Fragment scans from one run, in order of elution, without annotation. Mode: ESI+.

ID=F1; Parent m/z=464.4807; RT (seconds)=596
m/z        height (%)
=====================
133.0857   19
156.1512   11
170.1923   7
190.9080   10
205.1960   7
295.1889   7
296.2773   6
297.0720   7
301.0453   7
464.4852   100
//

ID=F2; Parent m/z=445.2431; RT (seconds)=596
m/z        height (%)
=====================
106.9505   8
143.0771   7
187.0354   6
205.1633   8
225.0761   6
353.2325   6
354.2577   8
443.2953   30
443.3383   26
445.2401   100
//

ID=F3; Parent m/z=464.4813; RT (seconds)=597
m/z        height (%)
=====================
195.1181   5
197.1523   5
216.1605   4
270.3092   7
297.0814   4
299.0039   4
407.2469   4
418.4544   6
462.1365   5
464.4826   100
//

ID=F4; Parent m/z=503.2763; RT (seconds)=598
m/z        height (%)
=====================
109.1021   75
242.2870   97
255.1511   61
396.2120   64
446.8259   100
455.2978   69
457.2825   92
458.2807   94
500.3628   64
501.3607   69
//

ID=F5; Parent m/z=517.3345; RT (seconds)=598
m/z        height (%)
=====================
84.0368    4
310.3061   4
321.1138   6
351.2104   4
457.8015   5
469.3052   6
512.7075   4
514.6201   4
515.2704   5
515.3571   100
//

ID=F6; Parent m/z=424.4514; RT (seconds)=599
m/z        height (%)
=====================
133.0929   6
134.0870   9
189.9586   8
200.1944   8
209.0708   7
226.1584   8
229.2273   6
354.3421   7
391.2942   6
424.4542   100
//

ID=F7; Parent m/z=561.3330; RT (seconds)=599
m/z        height (%)
=====================
90.9784    11
302.0551   11
310.3198   9
469.3288   14
518.4742   12
543.6499   10
558.4500   15
559.2801   9
559.3806   100
559.5278   15
//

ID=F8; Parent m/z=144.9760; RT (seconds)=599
m/z        height (%)
=====================
121.9655   100
123.9633   5
131.9614   11
//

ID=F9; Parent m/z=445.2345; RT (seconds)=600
m/z        height (%)
=====================
85.0266    26
187.0303   23
309.8892   18
317.2032   27
329.1634   21
341.1940   19
342.0240   24
399.2341   100
443.2929   81
443.3364   57
//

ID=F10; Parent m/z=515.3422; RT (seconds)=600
m/z        height (%)
=====================
159.1250   65
190.9109   78
244.1378   78
312.1713   78
336.8064   100
361.3542   65
399.0509   60
399.2330   75
469.3021   57
513.3202   97
//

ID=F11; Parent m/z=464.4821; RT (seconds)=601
m/z        height (%)
=====================
127.0974   9
156.1776   7
196.1049   6
198.2186   7
226.9586   6
239.1476   6
274.0712   8
290.1988   7
368.0758   9
464.4808   100
//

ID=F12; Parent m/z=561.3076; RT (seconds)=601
m/z        height (%)
=====================
282.2782   13
310.3062   15
325.3146   6
457.2753   10
479.3221   6
515.3193   15
528.5529   7
559.3116   8
559.3791   100
559.5176   22
//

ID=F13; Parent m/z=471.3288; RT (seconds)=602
m/z        height (%)
=====================
89.0489    8
90.9772    6
196.1718   7
307.0916   6
386.1906   5
468.5233   7
469.2570   5
469.3507   6
469.4207   6
471.3282   100
//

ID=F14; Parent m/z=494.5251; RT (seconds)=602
m/z        height (%)
=====================
87.0427    100
179.1009   56
190.9004   54
243.2859   70
246.8050   48
336.8099   78
450.2793   50
462.4117   61
489.8057   72
492.5489   61
//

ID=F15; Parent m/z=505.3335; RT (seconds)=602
m/z        height (%)
=====================
124.1096   5
338.2371   4
399.2412   5
437.1821   7
457.2793   14
458.2810   6
475.2873   6
502.2084   3
503.2841   100
503.3759   5
//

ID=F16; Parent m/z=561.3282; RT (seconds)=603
m/z        height (%)
=====================
99.0819    6
175.1540   7
179.1168   6
299.1521   9
310.3118   13
507.3959   6
515.3043   10
559.3813   88
559.5169   30
561.3237   100
//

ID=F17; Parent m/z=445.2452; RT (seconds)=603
m/z        height (%)
=====================
80.9492    6
219.0009   5
279.1189   5
323.0305   5
399.2421   9
429.0322   5
429.0944   7
443.2975   29
443.3376   52
445.2425   100
//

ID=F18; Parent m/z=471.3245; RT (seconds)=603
m/z        height (%)
=====================
95.0857    5
112.0811   8
129.0513   5
169.0995   5
347.0264   5
409.2214   5
423.3510   5
454.4082   11
468.5446   10
471.3256   100
//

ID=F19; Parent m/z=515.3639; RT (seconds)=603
m/z        height (%)
=====================
181.1167   37
190.9032   53
198.9827   62
290.1774   45
306.9339   47
395.2195   38
463.5043   38
468.3560   100
513.3391   40
513.4036   52
//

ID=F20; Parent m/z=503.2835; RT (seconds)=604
m/z        height (%)
=====================
136.1140   4
173.1338   5
226.2861   5
262.2529   4
336.2021   6
415.2114   4
457.2767   7
501.3372   13
501.3682   12
503.2889   100
//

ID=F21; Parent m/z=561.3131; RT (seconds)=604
m/z        height (%)
=====================
139.0744   7
275.2526   5
282.2812   12
310.3117   9
415.2372   5
545.5851   7
546.5101   9
558.5108   7
559.3820   100
559.5149   25
//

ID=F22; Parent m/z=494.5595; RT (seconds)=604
m/z        height (%)
=====================
107.9671   6
119.0853   5
122.9376   6
175.1477   5
246.8024   6
318.7963   6
453.3294   7
489.7380   6
489.8096   7
494.5652   100
//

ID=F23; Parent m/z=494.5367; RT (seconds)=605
m/z        height (%)
=====================
157.1202   42
201.8665   45
208.8875   70
257.2387   37
326.9418   47
375.2573   37
438.5190   55
474.5118   50
489.8113   100
492.3375   45
//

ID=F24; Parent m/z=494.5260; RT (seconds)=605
m/z        height (%)
=====================
149.0573   4
187.0395   5
226.8936   4
242.2481   15
257.1518   4
257.2655   7
437.0244   6
454.9612   6
491.4947   7
494.5289   100
//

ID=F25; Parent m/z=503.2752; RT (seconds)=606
m/z        height (%)
=====================
149.1316   42
184.8966   61
218.1057   52
255.1328   61
336.9810   44
437.1935   47
457.2785   97
459.2517   48
501.3314   58
501.3904   100
//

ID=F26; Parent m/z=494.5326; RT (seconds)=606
m/z        height (%)
=====================
256.2615   8
284.1789   4
311.2747   4
336.7918   3
433.2170   4
470.5367   5
489.8019   4
491.5065   5
492.5501   7
494.5291   100
//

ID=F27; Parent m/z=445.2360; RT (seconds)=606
m/z        height (%)
=====================
186.1394   5
237.1910   4
239.1471   4
341.1544   6
371.2233   4
388.1992   5
399.2371   19
443.2985   19
443.3312   21
445.2414   100
//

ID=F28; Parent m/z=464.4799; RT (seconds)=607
m/z        height (%)
=====================
156.1765   13
157.1722   7
195.1265   4
240.2261   7
328.9978   4
338.1236   4
461.4872   4
462.4778   4
462.7439   5
464.4852   100
//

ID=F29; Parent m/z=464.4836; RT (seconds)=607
m/z        height (%)
=====================
158.9682   4
161.0827   3
183.1918   3
239.1463   5
366.3808   3
408.7888   4
446.3143   3
458.1267   3
462.3018   4
464.4808   100
//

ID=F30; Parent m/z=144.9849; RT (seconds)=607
m/z        height (%)
=====================
120.9590   2
121.9655   100
123.9708   2
131.9199   2
131.9609   13
144.9825   25
//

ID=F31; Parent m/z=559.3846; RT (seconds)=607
m/z        height (%)
=====================
87.0431    20
238.2449   7
368.7973   9
391.1181   7
515.3168   12
539.3953   6
556.5671   12
557.4332   9
557.5046   9
559.3851   100
//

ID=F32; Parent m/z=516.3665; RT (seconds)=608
m/z        height (%)
=====================
97.0778    85
157.1327   93
161.1345   59
256.2411   68
290.1483   63
311.1844   100
396.4817   78
459.3202   83
491.8253   61
508.4928   90
//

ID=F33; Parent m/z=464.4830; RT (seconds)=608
m/z        height (%)
=====================
156.1759   4
157.1768   4
182.1921   4
208.1746   4
208.2020   4
222.2263   5
266.8309   4
322.3828   4
443.4281   4
464.4840   100
//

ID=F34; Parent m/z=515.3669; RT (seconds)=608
m/z        height (%)
=====================
103.0138   81
123.1149   100
183.0771   69
277.8015   85
282.0629   73
293.7306   69
295.2555   65
513.2861   69
513.4595   73
//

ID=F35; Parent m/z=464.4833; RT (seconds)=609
m/z        height (%)
=====================
167.0123   4
208.2125   3
239.1507   5
294.9308   3
323.3607   4
368.9814   3
407.2416   3
433.6854   4
460.7679   4
464.4835   100
//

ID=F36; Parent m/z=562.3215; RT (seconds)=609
m/z        height (%)
=====================
282.2826   15
310.3179   12
393.2251   8
515.3065   9
516.3176   8
559.3796   100
559.5175   35
560.3526   10
560.3992   26
560.5184   20
//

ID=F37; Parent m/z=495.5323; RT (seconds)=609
m/z        height (%)
=====================
89.0588    28
123.0766   35
127.1403   20
256.2620   22
270.2808   26
271.2845   28
343.6694   33
453.3365   26
476.4817   23
495.5361   100
//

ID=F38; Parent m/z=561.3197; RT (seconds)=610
m/z        height (%)
=====================
278.8602   5
282.2803   8
417.2605   5
457.2702   7
516.3174   7
558.2972   5
558.5072   8
559.3820   100
559.5126   20
561.3209   65
//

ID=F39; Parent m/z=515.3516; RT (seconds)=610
m/z        height (%)
=====================
157.1280   55
179.1056   55
251.0278   55
299.8870   83
367.3387   52
381.8042   40
383.8131   57
469.3141   79
512.5125   100
513.3828   81
//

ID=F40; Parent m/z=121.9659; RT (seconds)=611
m/z        height (%)
=====================
121.0152   5
121.0899   5
121.9675   100
122.0957   13
//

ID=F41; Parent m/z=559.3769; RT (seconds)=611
m/z        height (%)
=====================
87.0401    8
132.0830   10
264.1805   13
393.2242   8
493.3477   9
515.3160   12
516.3203   15
556.5349   10
557.3269   18
559.3762   100
//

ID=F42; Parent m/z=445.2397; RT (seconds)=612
m/z        height (%)
=====================
87.0467    3
123.1074   3
195.1328   9
207.0971   4
393.1280   4
399.2313   12
402.0067   3
406.9926   3
443.2973   18
445.2409   100
//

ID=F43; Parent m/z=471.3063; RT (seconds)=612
m/z        height (%)
=====================
197.0633   35
257.2493   32
273.1653   31
425.2813   30
467.2116   23
468.2707   23
468.3624   32
468.4319   100
469.2424   35
469.4172   30
//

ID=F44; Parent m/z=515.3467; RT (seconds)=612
m/z        height (%)
=====================
168.0793   4
256.2635   11
272.9286   4
315.1796   4
331.2296   5
336.7812   4
444.3124   5
466.8896   5
467.3599   6
515.3526   100
//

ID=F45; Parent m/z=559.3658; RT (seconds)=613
m/z        height (%)
=====================
87.0430    36
299.1326   38
381.2130   28
394.9447   30
430.9646   36
471.3097   29
491.9962   30
515.3300   100
556.5108   34
557.3353   37
//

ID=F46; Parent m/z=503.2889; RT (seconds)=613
m/z        height (%)
=====================
121.0401   9
248.2521   5
414.2686   5
457.2940   14
500.4394   5
500.9933   12
501.3012   4
501.3459   11
501.4840   5
503.2819   100
//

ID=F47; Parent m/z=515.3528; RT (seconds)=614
m/z        height (%)
=====================
165.0876   5
165.1404   5
229.1953   5
265.2532   5
283.2691   7
343.3392   5
444.9484   4
469.3139   8
495.9592   4
515.3566   100
//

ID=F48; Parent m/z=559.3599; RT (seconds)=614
m/z        height (%)
=====================
87.0464    93
229.2258   47
247.1366   34
262.1737   35
453.1868   47
457.2824   49
515.2460   39
515.3223   100
556.4096   59
557.3664   64
//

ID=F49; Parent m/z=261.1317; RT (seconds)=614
m/z        height (%)
=====================
148.1024   8
189.0900   7
261.1314   100
//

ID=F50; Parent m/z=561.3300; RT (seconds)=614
m/z        height (%)
=====================
111.1190   5
183.0579   5
282.2820   8
310.3097   6
327.3453   6
445.0321   5
515.3203   8
559.3817   63
559.5184   32
561.3264   100
//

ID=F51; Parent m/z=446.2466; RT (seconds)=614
m/z        height (%)
=====================
341.1184   19
357.1965   18
357.2546   15
371.2140   15
400.2337   24
443.1474   21
443.3280   30
444.2680   17
444.3402   30
446.2454   100
//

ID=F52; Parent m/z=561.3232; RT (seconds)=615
m/z        height (%)
=====================
95.0881    5
330.8199   6
429.5233   7
457.2779   11
468.8418   9
515.3151   16
515.3699   6
559.3792   86
559.5197   26
561.3241   100
//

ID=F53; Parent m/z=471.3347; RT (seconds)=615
m/z        height (%)
=====================
115.9650   78
219.2180   62
353.1544   60
363.1661   55
374.9933   62
427.1288   57
448.9534   100
467.5305   93
469.1871   62
469.5433   60
//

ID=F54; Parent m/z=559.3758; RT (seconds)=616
m/z        height (%)
=====================
87.0483    8
137.1257   7
226.1171   7
242.1824   7
473.2819   9
495.0112   8
515.3193   30
557.3658   19
557.5306   8
559.3837   100
//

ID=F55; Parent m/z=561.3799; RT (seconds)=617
m/z        height (%)
=====================
115.0746   4
282.2170   3
282.2786   12
310.3084   9
505.2912   4
515.3240   11
559.3008   3
559.3808   100
559.5242   17
559.5893   8
//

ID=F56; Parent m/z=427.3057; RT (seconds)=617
m/z        height (%)
=====================
90.9803    6
139.0810   4
167.0651   5
205.1952   6
316.7909   22
365.1971   5
381.2606   6
425.2781   9
425.3408   7
427.3056   100
//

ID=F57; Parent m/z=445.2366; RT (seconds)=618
m/z        height (%)
=====================
107.9670   5
121.0992   5
304.9793   6
342.1971   5
399.1528   6
399.2291   18
442.3657   5
443.3031   20
443.3346   26
445.2403   100
//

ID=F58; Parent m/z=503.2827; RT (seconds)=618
m/z        height (%)
=====================
104.0399   6
162.0869   4
175.1007   4
323.2733   5
457.2879   9
464.9752   6
501.3423   15
501.3821   10
501.4268   4
503.2823   100
//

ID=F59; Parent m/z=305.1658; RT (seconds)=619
m/z        height (%)
=====================
303.1303   100
303.2673   67
//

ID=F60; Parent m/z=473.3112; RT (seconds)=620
m/z        height (%)
=====================
121.0620   6
229.7996   7
300.1684   4
395.1261   6
407.4274   8
433.0066   4
466.3271   4
471.3330   100
473.3090   37
//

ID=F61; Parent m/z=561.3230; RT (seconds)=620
m/z        height (%)
=====================
282.2788   5
457.2656   4
457.3051   4
515.3168   8
516.3174   4
558.4092   4
559.3849   83
559.4554   7
559.5141   11
561.3276   100
//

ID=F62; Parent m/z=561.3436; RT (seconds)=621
m/z        height (%)
=====================
282.2805   10
283.1834   8
293.2920   6
310.3140   6
457.2771   6
473.2153   7
515.2923   9
543.8457   8
559.3798   100
559.5092   24
//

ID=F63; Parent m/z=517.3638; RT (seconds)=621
m/z        height (%)
=====================
134.0909   7
253.0414   9
324.2065   6
347.1227   4
359.3706   5
469.3076   11
503.0945   4
509.5180   6
515.3574   100
515.5443   7
//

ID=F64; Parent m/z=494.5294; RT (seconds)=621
m/z        height (%)
=====================
158.9638   4
187.0319   6
210.0491   7
343.8246   5
430.9556   4
453.3273   5
489.8058   5
492.5569   5
494.5303   100
//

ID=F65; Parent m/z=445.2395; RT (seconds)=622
m/z        height (%)
=====================
214.1185   4
261.1105   5
285.1287   7
342.0255   5
353.6834   6
390.7059   4
399.2342   11
400.2271   4
443.3119   23
445.2411   100
//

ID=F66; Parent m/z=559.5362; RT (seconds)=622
m/z        height (%)
=====================
213.0410   31
321.1296   24
371.2159   24
373.2918   25
391.2119   32
469.3322   30
515.3202   100
537.7714   25
556.3445   33
557.3927   43
//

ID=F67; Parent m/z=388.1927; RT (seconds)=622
m/z        height (%)
=====================
191.1484   57
341.2038   39
342.2082   30
382.8512   38
386.2800   100
//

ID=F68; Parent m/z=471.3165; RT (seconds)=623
m/z        height (%)
=====================
145.0494   43
282.1607   57
425.3242   41
427.2605   100
451.0227   46
452.1456   49
468.4424   43
468.5318   64
468.8232   52
469.2127   90
//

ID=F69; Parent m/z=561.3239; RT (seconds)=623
m/z        height (%)
=====================
95.0872    8
136.0526   6
297.1826   7
515.3167   16
558.4082   7
558.4849   6
559.3802   100
559.4888   7
559.5258   17
561.3225   100
//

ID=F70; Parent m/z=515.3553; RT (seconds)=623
m/z        height (%)
=====================
84.0428    6
97.1014    6
203.0308   5
205.1971   5
341.1452   5
468.3718   8
469.3169   10
513.2349   6
513.4874   10
515.3567   100
//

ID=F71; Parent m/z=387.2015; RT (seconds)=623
m/z        height (%)
=====================
80.9470    5
158.9444   5
283.1572   4
322.3209   5
341.1933   13
359.1052   5
385.2150   7
385.2550   8
385.2799   6
387.2012   100
//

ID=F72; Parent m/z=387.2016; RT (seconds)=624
m/z        height (%)
=====================
325.2012   3
341.1850   15
342.1966   3
365.9631   4
385.1955   3
385.2554   20
387.1975   100
//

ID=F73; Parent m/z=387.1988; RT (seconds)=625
m/z        height (%)
=====================
153.1700   9
203.1844   7
225.1048   5
309.1952   6
341.1971   26
344.2126   6
371.2168   11
385.2306   11
385.2598   24
387.2000   100
//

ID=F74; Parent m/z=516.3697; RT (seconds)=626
m/z        height (%)
=====================
295.2184   43
317.9735   85
411.2793   60
427.2606   52
441.3526   40
469.3262   50
469.3610   52
513.4305   52
514.3574   78
514.4978   100
//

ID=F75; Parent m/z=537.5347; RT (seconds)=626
m/z        height (%)
=====================
139.0788   4
274.8030   4
281.2939   21
282.2048   3
282.2811   100
283.2840   29
284.2885   4
299.3044   27
300.3173   3
537.5383   55
//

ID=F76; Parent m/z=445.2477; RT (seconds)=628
m/z        height (%)
=====================
154.0988   26
273.1284   25
309.1206   28
340.8168   26
341.2057   24
353.6794   50
399.2319   56
400.2504   28
443.3049   100
443.3321   98
//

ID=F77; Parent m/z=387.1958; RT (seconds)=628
m/z        height (%)
=====================
239.0269   9
282.9179   10
283.1563   15
329.1439   9
341.1892   9
342.2073   9
385.1959   10
385.2621   22
385.2922   23
387.1992   100
//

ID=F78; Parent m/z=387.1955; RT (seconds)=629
m/z        height (%)
=====================
131.0638   4
133.9893   4
267.0308   4
341.1912   10
369.3438   4
385.2614   30
387.1973   100
//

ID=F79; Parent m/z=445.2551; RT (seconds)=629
m/z        height (%)
=====================
209.0117   22
215.1411   20
283.1796   18
291.9431   21
295.0630   19
311.2993   25
399.2385   34
400.2391   31
443.3013   100
443.3373   42
//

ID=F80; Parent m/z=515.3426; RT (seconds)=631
m/z        height (%)
=====================
113.0980   84
157.9811   81
177.1702   84
265.2495   100
275.2793   81
283.2630   74
287.0530   74
472.2304   90
484.5335   97
513.4421   90
//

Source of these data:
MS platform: maXis
Study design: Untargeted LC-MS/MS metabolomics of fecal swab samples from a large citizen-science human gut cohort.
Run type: blank
Data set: AmericanGut3K dataset
